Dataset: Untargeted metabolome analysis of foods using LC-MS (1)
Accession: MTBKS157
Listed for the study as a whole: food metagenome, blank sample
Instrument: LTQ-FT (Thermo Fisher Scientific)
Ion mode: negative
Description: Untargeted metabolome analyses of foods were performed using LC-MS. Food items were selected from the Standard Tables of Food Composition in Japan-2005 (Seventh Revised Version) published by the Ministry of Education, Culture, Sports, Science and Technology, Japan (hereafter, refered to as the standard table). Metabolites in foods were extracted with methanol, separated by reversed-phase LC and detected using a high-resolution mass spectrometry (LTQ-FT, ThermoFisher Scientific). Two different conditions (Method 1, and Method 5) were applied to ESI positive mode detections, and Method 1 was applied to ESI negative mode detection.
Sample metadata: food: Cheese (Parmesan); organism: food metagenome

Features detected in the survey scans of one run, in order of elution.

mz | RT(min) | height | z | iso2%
546.246 | 35.76 | 4.8e4 | 1 | 4
611.293 | 35.76 | 3.7e4 | 1 | -
291.102 | 35.76 | 3.3e4 | 1 | -
971.471 | 35.76 | 1.5e4 | 1 | 14
690.543 | 35.76 | 1.2e4 | - | -
259.130 | 35.80 | 6.2e4 | 1 | 13
220.065 | 35.80 | 2.3e4 | - | -
544.197 | 35.80 | 1.5e4 | 1 | -
746.355 | 35.80 | 1.2e4 | 1 | -
316.151 | 35.83 | 3.6e4 | 1 | -
512.225 | 35.83 | 2.8e4 | 1 | 15
569.246 | 35.86 | 1.4e4 | 1 | -
690.570 | 35.86 | 1.3e4 | - | -
613.841 | 35.86 | 1.3e4 | - | -
527.165 | 35.93 | 4.3e4 | 1 | -
514.219 | 35.93 | 3.0e4 | 1 | -
561.783 | 35.93 | 1.7e4 | - | -
750.345 | 35.93 | 1.4e4 | 1 | -
911.376 | 35.96 | 6.6e4 | 1 | 7
523.252 | 36.04 | 1.5e4 | 1 | -
711.368 | 36.04 | 1.3e4 | 1 | -
830.477 | 36.07 | 5.2e4 | 1 | 11
417.235 | 36.07 | 3.0e4 | 1 | -
605.331 | 36.07 | 1.6e4 | 1 | -
263.140 | 36.15 | 2.0e4 | - | -
1377.830 | 36.19 | 1.6e4 | 1 | 35
261.124 | 36.22 | 3.1e4 | 1 | -
1040.419 | 36.22 | 1.9e4 | 1 | 15
729.385 | 36.26 | 2.6e4 | - | -
652.294 | 36.26 | 1.2e4 | 1 | -
1009.547 | 36.30 | 1.6e4 | 1 | 18
649.302 | 36.30 | 1.3e4 | 1 | -
263.140 | 36.37 | 5.9e4 | 1 | -
529.194 | 36.41 | 1.2e4 | 1 | -
243.171 | 36.41 | 1.2e4 | - | -
1081.482 | 36.41 | 1.1e4 | 2 | -
484.212 | 36.41 | 1.1e4 | - | -
516.235 | 36.44 | 5.0e4 | 1 | -
392.194 | 36.44 | 2.0e4 | 1 | -
761.408 | 36.48 | 6.4e4 | 1 | 11
931.525 | 36.48 | 3.3e4 | 1 | 12
523.252 | 36.48 | 2.9e4 | 1 | -
496.266 | 36.48 | 1.6e4 | - | -
964.478 | 36.51 | 4.6e4 | 1 | 15
711.383 | 36.51 | 3.2e4 | 1 | -
370.162 | 36.51 | 2.1e4 | - | -
528.168 | 36.51 | 2.0e4 | - | -
690.540 | 36.51 | 1.5e4 | - | -
645.289 | 36.55 | 2.7e4 | 1 | -
812.196 | 36.59 | 1.6e4 | 1 | -
898.383 | 36.59 | 1.2e4 | 1 | -
935.933 | 36.59 | 1.1e4 | 2 | -
527.165 | 36.63 | 6.7e4 | - | -
1069.057 | 36.63 | 3.1e4 | 2 | -
758.277 | 36.63 | 2.1e4 | 1 | -
252.085 | 36.63 | 2.0e4 | - | -
690.548 | 36.63 | 1.9e4 | - | -
613.823 | 36.63 | 1.9e4 | - | -
569.246 | 36.63 | 1.7e4 | 1 | -
967.432 | 36.63 | 1.6e4 | - | -
789.195 | 36.63 | 1.5e4 | - | -
552.442 | 36.63 | 1.4e4 | - | -
997.460 | 36.63 | 1.2e4 | 1 | -
1196.106 | 36.63 | 1.2e4 | 2 | -
1122.373 | 36.63 | 1.1e4 | - | -
942.508 | 36.67 | 5.7e4 | 2 | -
788.455 | 36.67 | 4.7e4 | 1 | 12
316.151 | 36.67 | 3.3e4 | 1 | -
754.302 | 36.67 | 2.6e4 | 1 | -
740.382 | 36.67 | 2.3e4 | 1 | -
843.105 | 36.67 | 2.1e4 | - | -
562.956 | 36.67 | 1.9e4 | - | -
750.211 | 36.67 | 1.9e4 | - | -
962.255 | 36.67 | 1.5e4 | - | -
1120.625 | 36.67 | 1.5e4 | - | -
562.076 | 36.67 | 1.5e4 | - | -
561.199 | 36.67 | 1.4e4 | - | -
747.094 | 36.67 | 1.3e4 | - | -
748.649 | 36.67 | 1.3e4 | - | -
1124.127 | 36.67 | 1.3e4 | - | -
1127.651 | 36.67 | 1.2e4 | - | -
842.393 | 36.70 | 2.0e4 | 1 | -
471.198 | 36.70 | 1.6e4 | 1 | -
652.294 | 36.70 | 1.4e4 | 1 | -
780.173 | 36.70 | 1.3e4 | 1 | -
809.385 | 36.74 | 4.7e4 | 2 | -
589.299 | 36.74 | 3.8e4 | 1 | -
495.142 | 36.74 | 2.8e4 | 1 | -
879.409 | 36.74 | 1.8e4 | 1 | -
613.814 | 36.74 | 1.4e4 | - | -
218.103 | 36.77 | 1.6e4 | - | -
1216.504 | 36.81 | 1.5e4 | 1 | -
218.104 | 36.81 | 1.4e4 | - | -
976.473 | 36.84 | 6.2e4 | 1 | 15
463.119 | 36.84 | 3.9e4 | 1 | -
640.331 | 36.84 | 2.2e4 | 1 | -
847.386 | 36.84 | 1.3e4 | 1 | -
439.175 | 36.84 | 1.2e4 | - | -
188.092 | 36.87 | 1.2e4 | - | -
968.553 | 36.91 | 5.1e4 | 1 | 14
330.167 | 36.91 | 2.1e4 | 1 | -
716.128 | 36.91 | 1.1e4 | - | -
1328.686 | 36.97 | 4.0e4 | 1 | 30
690.531 | 36.97 | 1.4e4 | - | -
739.378 | 36.97 | 1.4e4 | - | -
789.176 | 36.97 | 1.1e4 | - | -
409.165 | 37.01 | 3.7e4 | 1 | -
1064.483 | 37.01 | 3.2e4 | 2 | -
798.372 | 37.01 | 1.6e4 | 2 | -
431.147 | 37.01 | 1.6e4 | 1 | -
358.198 | 37.01 | 1.2e4 | 1 | -
289.140 | 37.05 | 2.6e4 | 1 | -
370.162 | 37.09 | 3.4e4 | 1 | -
399.175 | 37.09 | 2.9e4 | - | -
595.273 | 37.12 | 1.5e4 | - | -
734.342 | 37.16 | 3.3e4 | 2 | -
583.310 | 37.16 | 2.0e4 | 1 | -
589.302 | 37.16 | 1.5e4 | 1 | -
876.407 | 37.26 | 1.8e4 | 1 | -
824.442 | 37.26 | 1.8e4 | 1 | -
613.810 | 37.26 | 1.5e4 | - | -
1322.677 | 37.26 | 1.2e4 | 1 | 29
887.402 | 37.26 | 1.2e4 | 1 | -
188.091 | 37.30 | 1.4e4 | - | -
1333.671 | 37.30 | 1.2e4 | 1 | -
399.175 | 37.33 | 6.8e4 | - | -
1013.542 | 37.33 | 2.6e4 | 1 | 14
782.456 | 37.33 | 1.4e4 | 1 | -
350.172 | 37.33 | 1.1e4 | - | -
1198.062 | 37.36 | 3.9e4 | 2 | -
590.251 | 37.36 | 2.3e4 | 1 | -
781.401 | 37.36 | 1.5e4 | 1 | 21
620.212 | 37.43 | 3.9e4 | 1 | -
690.506 | 37.43 | 1.4e4 | - | -
378.196 | 37.46 | 2.9e4 | - | -
604.240 | 37.46 | 2.1e4 | - | -
316.151 | 37.46 | 1.4e4 | - | -
613.785 | 37.46 | 1.3e4 | - | -
595.345 | 37.46 | 1.2e4 | 1 | -
558.257 | 37.46 | 1.1e4 | 1 | -
460.277 | 37.53 | 1.1e4 | 1 | -
1239.601 | 37.57 | 5.4e4 | 1 | 19
595.273 | 37.57 | 2.7e4 | 1 | -
619.297 | 37.62 | 2.3e4 | - | -
239.997 | 37.62 | 1.7e4 | - | -
330.167 | 37.66 | 3.2e4 | 1 | -
1018.532 | 37.70 | 5.5e4 | 1 | 13
289.140 | 37.74 | 1.4e4 | 1 | -
879.436 | 37.79 | 3.5e4 | 1 | 9
746.354 | 37.79 | 2.7e4 | 1 | 8
239.997 | 37.79 | 2.3e4 | 1 | 6
596.283 | 37.79 | 2.1e4 | 1 | -
650.388 | 37.87 | 2.8e4 | 1 | 5
774.300 | 37.87 | 2.0e4 | 2 | -
584.272 | 37.87 | 2.0e4 | 1 | -
243.171 | 37.91 | 2.2e4 | - | -
786.430 | 37.91 | 1.2e4 | 1 | -
1394.670 | 37.95 | 3.2e4 | 1 | 28
548.294 | 37.95 | 1.5e4 | - | -
497.273 | 37.99 | 3.6e4 | 1 | -
553.336 | 37.99 | 1.1e4 | 1 | -
243.171 | 38.03 | 4.2e4 | 1 | -
392.183 | 38.03 | 1.9e4 | 1 | -
480.156 | 38.07 | 5.4e4 | 1 | 6
327.135 | 38.07 | 1.6e4 | 1 | -
690.520 | 38.07 | 1.1e4 | - | -
619.310 | 38.12 | 4.9e4 | 1 | -
1182.150 | 38.12 | 2.6e4 | 2 | -
1232.178 | 38.12 | 2.1e4 | 2 | -
1205.152 | 38.12 | 1.8e4 | 2 | -
828.410 | 38.12 | 1.2e4 | 1 | -
454.231 | 38.12 | 1.1e4 | 1 | -
421.136 | 38.16 | 4.8e4 | 1 | -
739.399 | 38.16 | 4.2e4 | 2 | -
1294.224 | 38.16 | 2.5e4 | 2 | -
465.163 | 38.16 | 2.0e4 | 1 | -
1247.179 | 38.16 | 1.9e4 | 2 | -
1209.178 | 38.16 | 1.7e4 | 2 | -
1376.233 | 38.16 | 1.7e4 | - | -
1258.709 | 38.16 | 1.3e4 | 2 | -
411.108 | 38.16 | 1.3e4 | 1 | 27
751.387 | 38.16 | 1.2e4 | 2 | -
1352.741 | 38.16 | 1.2e4 | - | -
1164.163 | 38.20 | 5.7e4 | 2 | -
255.089 | 38.20 | 4.8e4 | 1 | -
1306.727 | 38.20 | 3.7e4 | 2 | -
1479.810 | 38.20 | 3.2e4 | 1 | 32
564.231 | 38.20 | 3.2e4 | 1 | -
1283.724 | 38.20 | 2.8e4 | 2 | -
797.274 | 38.20 | 1.7e4 | 1 | -
690.534 | 38.20 | 1.5e4 | - | -
1348.753 | 38.24 | 3.4e4 | 2 | -
1329.728 | 38.24 | 3.3e4 | 2 | -
1371.755 | 38.24 | 3.3e4 | 2 | -
616.135 | 38.24 | 2.5e4 | 1 | -
706.341 | 38.24 | 2.2e4 | 1 | -
1042.522 | 38.24 | 2.2e4 | 1 | 24
690.547 | 38.24 | 1.3e4 | - | -
1367.242 | 38.24 | 1.3e4 | 2 | -
613.820 | 38.24 | 1.2e4 | - | -
